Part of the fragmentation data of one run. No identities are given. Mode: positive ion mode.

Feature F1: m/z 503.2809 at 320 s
87.0401 46
204.1886 41
278.0145 51
298.9439 44
339.2206 57
396.2006 62
399.2350 41
411.2739 42
447.1071 42
457.2722 88
461.2627 42
465.3668 51
497.4980 64
503.2816 999

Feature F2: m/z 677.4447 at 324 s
276.0981 87
293.9445 71
317.1532 64
393.0321 111
395.1027 67
538.5460 101
560.0824 84
597.1258 77
619.0366 77
622.0148 74
658.0985 91
675.4837 61
675.5303 84
677.4491 999

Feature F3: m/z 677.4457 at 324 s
182.0240 79
284.0678 86
464.9603 96
587.2499 58
612.0816 58
624.0092 113
627.3520 124
628.4518 62
651.0784 69
651.5226 103
672.8723 79
674.5106 58
675.2072 69
677.4445 999

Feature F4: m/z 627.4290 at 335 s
87.0422 268
135.0234 56
210.9199 89
224.9805 58
233.1771 81
248.9074 66
322.1909 77
354.9782 91
457.9908 60
542.0255 121
560.0275 77
624.0329 999
625.0307 203
625.2451 133

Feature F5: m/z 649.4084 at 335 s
211.0367 68
223.0296 73
319.0273 55
321.2422 40
405.2834 43
406.2092 58
406.9946 60
553.5390 75
603.3903 43
605.4125 45
606.4957 53
623.9658 45
646.3371 48
649.4081 999

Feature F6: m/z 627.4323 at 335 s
87.0433 177
117.0893 162
210.9772 71
231.9521 61
247.0543 69
247.9962 67
275.9302 61
281.1779 65
381.2035 63
542.0046 87
624.0315 999
624.9973 91
625.0405 119
627.4346 65

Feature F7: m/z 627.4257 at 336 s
87.0427 143
203.1379 73
227.9266 53
246.9206 53
269.9382 68
289.9415 75
316.0623 55
372.9799 55
480.9811 60
541.9915 60
623.0163 72
624.0308 999
625.0333 137
625.2505 50

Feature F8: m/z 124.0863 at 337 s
123.0931 217
124.0393 354
124.0876 999

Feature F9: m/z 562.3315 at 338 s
247.8977 166
299.1360 114
319.0462 156
357.1892 114
412.7986 203
415.2207 177
434.1926 130
443.0512 114
470.3309 146
473.2648 130
505.1222 114
515.3212 120
516.3232 401
562.3323 999

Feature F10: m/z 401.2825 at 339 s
115.9568 534
119.0842 674
133.9760 604
193.1135 604
207.1217 674
243.9310 743
295.9831 999
320.2939 650
366.3360 534
376.0002 674
378.0082 720
380.1074 627
382.0306 767
393.9770 697

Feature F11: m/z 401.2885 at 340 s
231.9917 55
246.9227 69
284.9479 49
303.2326 59
319.1428 45
357.9930 51
366.9981 124
370.0109 110
376.9980 106
377.8884 63
379.0015 53
380.8897 69
399.2563 91
401.2874 999

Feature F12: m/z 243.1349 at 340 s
85.0997 999
131.0247 250
186.9955 187
206.1549 277
243.1362 732

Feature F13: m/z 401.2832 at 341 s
115.9573 238
126.9563 401
140.1129 172
206.9714 180
236.0852 229
245.9998 238
311.1976 238
358.1991 197
367.0035 999
368.2581 205
376.9836 221
377.9568 262
399.3034 295
399.3465 213

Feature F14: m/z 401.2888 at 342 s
95.0200 92
115.9614 80
230.0075 75
353.2346 75
356.9952 92
367.0066 89
368.9749 89
369.0126 94
377.0009 125
381.3196 80
381.4627 118
382.0196 75
394.0019 75
401.2873 999

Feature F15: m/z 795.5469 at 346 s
143.0839 35
203.1124 26
238.1149 22
306.0257 21
307.9532 30
372.8979 43
427.4459 21
432.9907 30
530.3202 27
650.7670 49
738.0537 24
791.5834 56
792.6185 61
795.5490 999

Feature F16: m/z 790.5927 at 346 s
117.0871 999
126.0648 354
131.0761 430
136.9776 329
175.1321 379
350.2607 278
368.9411 240
389.1952 405
618.9845 329
666.0096 266
737.5391 341
786.5111 253
787.0003 278
790.5938 961

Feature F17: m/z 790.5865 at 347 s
117.0932 296
175.1361 171
233.1644 221
289.1745 125
295.0153 115
324.0569 191
351.0052 161
407.2878 120
505.0014 141
582.0635 181
644.0309 181
696.0406 125
767.9750 130
790.5942 999

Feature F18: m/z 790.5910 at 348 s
117.0888 619
175.1323 140
192.8830 220
233.1701 173
291.1914 140
291.2157 146
407.3128 160
425.3180 220
450.8322 166
722.9962 140
727.0250 206
730.7523 206
773.5517 353
790.5935 999

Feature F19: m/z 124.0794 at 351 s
83.0580 999

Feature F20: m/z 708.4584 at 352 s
334.9885 271
571.8055 168
581.2512 187
585.2357 261
605.1011 149
614.4846 280
625.0029 224
643.9861 187
647.9013 271
662.4549 177
672.0206 196
705.2480 149
705.4743 196
708.4516 999

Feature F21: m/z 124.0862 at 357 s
83.0597 63
124.0859 999

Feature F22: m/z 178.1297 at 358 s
91.0500 375
104.1061 236
119.0512 999
123.0945 527
149.0088 319

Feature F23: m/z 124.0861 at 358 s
83.0588 86
124.0851 999

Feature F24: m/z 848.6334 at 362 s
117.0961 330
119.0951 232
233.1748 366
333.0192 196
381.2386 214
399.1259 196
428.9029 214
749.9700 170
762.9919 187
799.0058 178
804.0397 170
808.0178 187
831.5949 170
848.6352 999

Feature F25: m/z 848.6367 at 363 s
99.0770 236
117.0913 385
118.0927 244
196.0885 307
233.9891 173
483.0480 205
523.1501 173
672.4954 244
681.4387 315
681.4757 197
697.5116 181
760.0551 181
773.8877 189
848.6276 999

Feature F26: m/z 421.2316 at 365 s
120.9664 67
123.1163 72
146.9796 104
156.9405 56
205.0468 67
221.0573 202
239.1225 61
241.1769 59
263.0165 75
271.0483 56
322.1384 75
331.2075 61
419.2664 67
421.2349 999

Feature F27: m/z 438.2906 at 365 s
97.0648 123
98.9839 66
138.0979 48
165.0911 87
166.9423 90
175.1229 96
210.0534 63
303.0163 66
328.9034 51
343.1749 69
377.1226 102
389.2477 60
418.8997 72
438.2908 999

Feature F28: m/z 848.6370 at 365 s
117.0917 325
413.1703 148
429.2181 154
465.3376 171
592.0295 137
629.3176 200
648.9612 148
667.0347 148
702.5406 148
765.4741 154
805.0316 154
822.0036 148
832.5985 177
848.6346 999

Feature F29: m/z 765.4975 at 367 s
87.0815 118
291.2259 84
309.8971 91
337.1088 81
405.3055 101
410.9132 98
525.0087 111
580.0347 108
613.0490 84
651.0175 87
719.4927 101
720.5028 118
763.5251 104
765.5031 999

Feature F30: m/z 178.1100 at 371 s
91.0532 271
119.0440 999
127.9801 370
160.0773 197
168.9896 234

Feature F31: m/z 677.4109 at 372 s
169.0226 124
243.1478 99
277.8771 86
306.1900 89
353.2960 67
357.2491 92
406.8863 86
470.0045 70
480.9648 89
630.8746 70
631.3943 280
674.5389 105
675.0128 70
677.4150 999

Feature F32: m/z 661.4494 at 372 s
116.9173 69
136.0621 69
183.1243 72
215.1644 87
276.9976 66
305.8082 63
469.0066 78
491.4131 75
619.3907 75
619.9888 78
634.6751 87
652.4501 75
658.4899 123
661.4512 999

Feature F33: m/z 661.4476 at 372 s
83.0865 69
219.9475 80
227.2019 149
323.9450 77
359.2679 56
372.1206 75
449.7361 56
593.2098 88
609.3456 72
645.2958 53
655.9484 96
658.4692 61
659.4205 64
661.4514 999

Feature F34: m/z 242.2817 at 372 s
102.0341 86
109.0639 86
128.9480 104
196.0943 51
200.9236 54
223.1091 95
242.2824 999

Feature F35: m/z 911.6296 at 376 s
109.0984 46
162.0388 46
228.1291 69
247.0491 52
311.2548 57
405.0391 65
412.1049 54
542.6079 75
554.1887 55
672.8168 73
891.6644 55
898.9896 61
901.1561 57
911.6330 999

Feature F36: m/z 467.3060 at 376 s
163.1493 624
181.0327 724
215.1434 999
228.1976 525
247.1093 575
275.1223 849
334.1522 599
335.0946 949
353.1843 575
354.9992 824
403.2408 874
422.3344 500
425.2858 599
464.8086 924

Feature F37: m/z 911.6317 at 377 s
95.0842 25
256.2390 25
283.2765 32
284.2669 25
289.1243 22
517.9158 32
523.3891 23
646.9239 23
669.3934 26
786.6588 28
906.1450 22
907.6901 75
908.6954 70
911.6310 999

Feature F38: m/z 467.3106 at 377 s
118.0864 55
176.9632 53
186.1201 55
215.1474 60
227.2040 48
229.1920 71
253.0274 44
273.2525 67
284.9961 48
298.1183 51
318.2765 44
319.0652 37
465.3485 62
467.3040 999

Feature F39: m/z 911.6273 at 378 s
164.9288 23
175.1272 27
312.9863 23
327.8053 34
473.2195 22
518.7224 23
847.0178 23
863.2938 23
878.6600 32
904.2626 31
907.6748 57
908.6624 49
909.7711 24
911.6243 999

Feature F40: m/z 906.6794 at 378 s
117.0893 235
153.9532 268
204.0826 341
283.2586 341
284.1246 211
349.2416 195
350.2498 235
386.7433 179
422.0413 187
761.0358 179
832.6611 309
855.9271 244
881.0079 179
906.6718 999

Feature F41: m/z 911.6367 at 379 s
115.0520 42
117.0868 38
185.1230 37
226.0388 44
291.2191 60
311.3135 69
475.2952 56
610.9959 37
629.0095 45
837.7697 42
871.3741 37
907.6525 62
908.6810 40
911.6333 999

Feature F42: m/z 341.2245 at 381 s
81.0709 73
118.0720 111
135.1077 121
139.0586 73
147.0617 83
207.2144 94
208.1034 87
244.8849 94
282.2691 55
310.2586 94
341.2288 999

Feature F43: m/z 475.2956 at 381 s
153.0683 87
251.0442 537
252.0470 78
269.0539 97
298.9033 103
307.1091 160
363.1726 631
364.1733 118
413.2640 106
419.2343 999
420.2428 112
432.9830 85
473.3083 172
475.2903 435

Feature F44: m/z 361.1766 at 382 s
131.0675 86
133.0961 89
150.0634 86
163.0771 48
186.9971 75
238.8932 66
265.9382 101
285.8191 72
315.2259 57
319.1108 63
327.2361 72
359.1913 86
359.2520 69
361.1760 999

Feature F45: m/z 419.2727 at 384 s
99.0801 85
136.0845 82
153.0597 76
156.9848 82
160.0715 59
207.1387 82
331.2132 88
349.0144 70
361.2444 53
375.2473 138
416.8224 91
417.0399 67
417.2421 135
419.2749 999

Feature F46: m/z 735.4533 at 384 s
224.1286 91
226.1127 61
277.1853 88
308.0969 53
452.8572 61
581.2263 59
644.0150 59
689.4626 88
690.4489 96
691.4338 53
732.5118 93
732.5668 91
732.8948 88
735.4527 999

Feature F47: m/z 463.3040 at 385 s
81.0305 69
120.0486 81
156.9702 69
329.1911 66
337.1537 63
366.2832 72
377.1857 49
389.1564 101
419.9785 104
431.3470 75
461.2898 55
461.3280 75
463.3007 999

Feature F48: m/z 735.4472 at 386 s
133.0837 69
152.0225 95
179.0461 61
267.1688 66
324.2580 95
425.8008 76
471.2119 63
548.8358 82
575.4370 95
689.4279 76
689.4874 69
696.3608 58
731.5116 63
735.4533 999

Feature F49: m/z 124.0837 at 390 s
81.0704 999

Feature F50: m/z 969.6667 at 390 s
103.0507 37
168.0387 37
205.0471 42
222.1104 25
253.9225 30
518.7638 37
530.5020 33
595.2340 28
820.8657 37
932.0416 26
952.1403 34
965.7172 76
966.7110 33
969.6717 999

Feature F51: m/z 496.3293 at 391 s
147.1137 81
161.1295 94
200.9335 91
210.1069 94
243.2841 85
244.1633 85
277.0118 94
291.2121 72
367.2526 88
397.8659 127
430.9060 72
485.8386 78
494.5655 78
496.3291 999

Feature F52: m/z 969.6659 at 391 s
115.0757 41
261.0240 58
271.0892 64
374.9872 45
671.0317 39
720.5322 41
793.7132 54
887.7426 58
919.2023 43
926.9965 41
966.1342 54
966.5845 74
967.7667 52
969.6723 999

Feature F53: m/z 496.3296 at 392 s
99.0762 72
117.0843 65
156.0564 92
215.1440 103
242.2829 140
308.1051 79
327.2076 113
370.2803 65
382.9924 110
385.1477 82
453.3056 82
480.3755 96
494.5724 99
496.3289 999

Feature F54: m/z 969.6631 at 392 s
125.0323 40
280.9082 46
447.1476 36
496.8247 59
542.2265 44
561.1185 49
597.1729 38
703.3042 51
721.0273 36
805.2463 42
908.8663 44
959.8896 38
965.7393 47
969.6744 999

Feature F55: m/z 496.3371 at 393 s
89.0609 115
133.0755 101
176.1347 84
177.1115 115
188.0989 91
223.1726 108
262.1232 95
265.1211 162
377.2004 196
447.0700 91
463.3479 98
472.9059 111
494.5741 138
496.3322 999

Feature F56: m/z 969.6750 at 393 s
95.0826 109
159.0070 82
277.1058 82
471.0243 92
547.1245 69
632.8441 96
692.0305 66
703.2500 66
925.0330 122
941.5242 69
944.5015 69
965.7287 109
966.0961 69
969.6625 999

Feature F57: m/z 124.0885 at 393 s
79.0518 49
124.0856 999

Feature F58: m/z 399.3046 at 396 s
90.9461 66
152.9973 60
182.9697 63
185.0536 63
233.9122 81
299.1548 63
356.9899 78
379.3113 72
380.2928 51
380.3211 51
391.9768 93
399.3080 999

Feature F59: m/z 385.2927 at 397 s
107.9631 61
121.1015 107
151.0134 92
197.0437 70
220.0156 67
323.1813 49
335.8589 76
361.0971 49
367.2768 64
376.8757 70
383.2591 67
385.2895 999

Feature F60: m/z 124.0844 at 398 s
99.7978 40
124.0856 999

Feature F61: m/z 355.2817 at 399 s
75.0224 70
218.8591 49
237.1474 80
241.1988 77
257.2205 58
295.1801 77
313.2865 58
331.0029 126
331.3075 355
355.2852 999

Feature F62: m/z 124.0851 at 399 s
123.0897 86
124.0395 110
124.0871 999

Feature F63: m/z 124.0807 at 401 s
83.0580 999
102.9445 847
107.0606 545

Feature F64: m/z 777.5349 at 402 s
86.0986 61
160.1157 94
170.0821 42
176.1013 75
202.1218 46
332.0629 55
432.7005 48
475.2684 61
619.3749 42
676.3690 79
682.8092 44
735.3917 50
761.1797 66
777.5336 999

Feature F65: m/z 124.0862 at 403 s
83.0572 57
84.0449 50
124.0851 999

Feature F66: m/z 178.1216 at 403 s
119.0500 242
120.0486 44
133.0737 39
137.0480 51
178.1224 999

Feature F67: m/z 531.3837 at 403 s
133.0854 56
217.1285 46
243.2723 39
250.9759 46
284.9756 56
399.9080 46
423.9557 51
425.0345 61
450.1177 49
497.9986 39
511.3869 49
511.4159 53
529.3292 39
531.3810 999

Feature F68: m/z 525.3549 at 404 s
117.0877 45
120.9682 42
142.0271 127
183.2032 38
185.0969 32
186.1248 81
207.0259 33
224.8690 40
232.1286 35
459.3942 36
509.4062 75
514.3544 36
522.3663 91
525.3526 999

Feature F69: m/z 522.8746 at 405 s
159.1352 555
175.1315 916
186.1197 943
213.1687 888
221.1333 721
256.8129 971
280.2938 611
460.0584 583
464.9822 833
503.3103 638
503.8691 999
509.4059 555
514.3598 694
521.2737 555

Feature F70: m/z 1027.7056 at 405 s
115.0765 89
117.0877 78
135.0995 78
153.0685 92
295.2031 54
338.8658 57
356.2908 59
527.1254 54
530.2458 65
762.0931 54
778.5704 59
900.5555 59
977.6297 59
1027.7068 999

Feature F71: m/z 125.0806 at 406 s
106.9727 999
107.0587 999

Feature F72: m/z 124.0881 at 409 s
84.0445 67
84.0632 71
108.0628 41
124.0847 999

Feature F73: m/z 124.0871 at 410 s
123.0923 239
123.6109 48
124.0366 217
124.0865 999

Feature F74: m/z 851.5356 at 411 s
121.1002 84
135.0423 124
175.1237 107
185.1260 77
211.0494 104
283.2678 190
311.1858 94
332.7891 84
388.9930 104
456.0180 90
459.9138 80
805.5096 117
848.5956 114
851.5356 999

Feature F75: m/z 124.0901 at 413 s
107.0538 72
124.0870 999

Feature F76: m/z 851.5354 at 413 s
87.0443 66
203.1254 60
246.0671 64
278.1402 58
310.8376 43
369.2260 55
421.2346 43
647.3761 41
747.4996 41
754.3658 51
805.5261 113
820.0530 55
847.5970 41
851.5333 999

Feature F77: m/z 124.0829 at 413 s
79.0578 999
83.0597 609

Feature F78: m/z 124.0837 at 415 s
83.0619 20
90.9487 15
97.0751 34
124.0862 999

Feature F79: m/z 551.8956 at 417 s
117.0965 390
158.1273 515
171.0105 359
175.1320 546
203.1277 359
215.1478 999
243.2838 375
313.2108 421
328.1337 390
460.4600 437
505.0364 343
510.1088 375
543.8839 406
545.4520 390

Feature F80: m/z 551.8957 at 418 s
75.0439 329
117.0880 354
175.1248 316
186.1215 341
215.1414 519
233.1757 354
244.1620 999
255.9010 316
273.1786 354
302.2081 291
311.2541 367
349.2574 329
505.3360 392
541.3934 316

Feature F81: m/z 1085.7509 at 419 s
164.9251 63
190.9237 79
272.1249 76
466.2377 69
527.3147 109
607.0243 76
706.5330 66
720.8253 99
757.3391 53
761.0215 76
939.4805 69
1020.2175 89
1057.7413 105
1085.7545 999

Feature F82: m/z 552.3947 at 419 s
81.0304 458
89.0635 708
117.0949 479
175.1307 937
186.1228 708
233.1666 999
359.1964 416
361.9963 520
401.3404 458
437.0043 437
447.2882 541
494.3539 458
529.0662 395
533.4630 479

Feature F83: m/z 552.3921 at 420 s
117.0912 793
133.0815 735
142.0730 705
167.9797 558
231.0248 646
291.2192 558
328.0461 676
366.9461 940
383.3672 588
473.3422 823
505.1863 823
531.8976 999
543.8709 735
547.3134 617

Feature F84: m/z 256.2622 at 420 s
103.0766 55
133.0687 99
173.0730 85
188.0990 136
239.1442 82
256.2609 999

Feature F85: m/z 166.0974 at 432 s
84.0456 75
108.0510 65
124.0841 813
138.1100 94
166.0951 999

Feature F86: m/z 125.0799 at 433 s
102.9482 525
108.0515 999

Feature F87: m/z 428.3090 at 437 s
151.0704 99
189.1629 79
226.9520 126
252.1109 75
280.9134 87
407.9774 99
428.3064 999

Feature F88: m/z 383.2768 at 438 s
128.1022 52
145.1340 39
245.0316 37
245.9859 37
281.1525 61
282.2825 100
327.2679 29
333.9817 57
338.3425 98
345.2215 52
381.3292 46
383.2794 999

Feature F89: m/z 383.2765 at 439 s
128.1036 39
132.0496 48
203.1059 25
211.1469 29
222.0565 28
233.0208 28
246.2069 34
321.8033 40
339.2889 46
367.2125 28
381.3296 49
383.2754 999

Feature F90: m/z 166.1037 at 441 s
83.0593 225
84.0433 434
124.0848 999
125.0730 178
125.0910 194
148.0807 178
149.0725 225

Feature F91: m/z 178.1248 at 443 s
91.0534 129
119.0491 284
178.1227 999

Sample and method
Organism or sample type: Homo sapiens
Mass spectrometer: maXis impact HD
Sample: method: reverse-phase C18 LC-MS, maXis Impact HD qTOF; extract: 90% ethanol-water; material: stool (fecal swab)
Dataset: American Gut Phase 1 - Metabolomics
Accession: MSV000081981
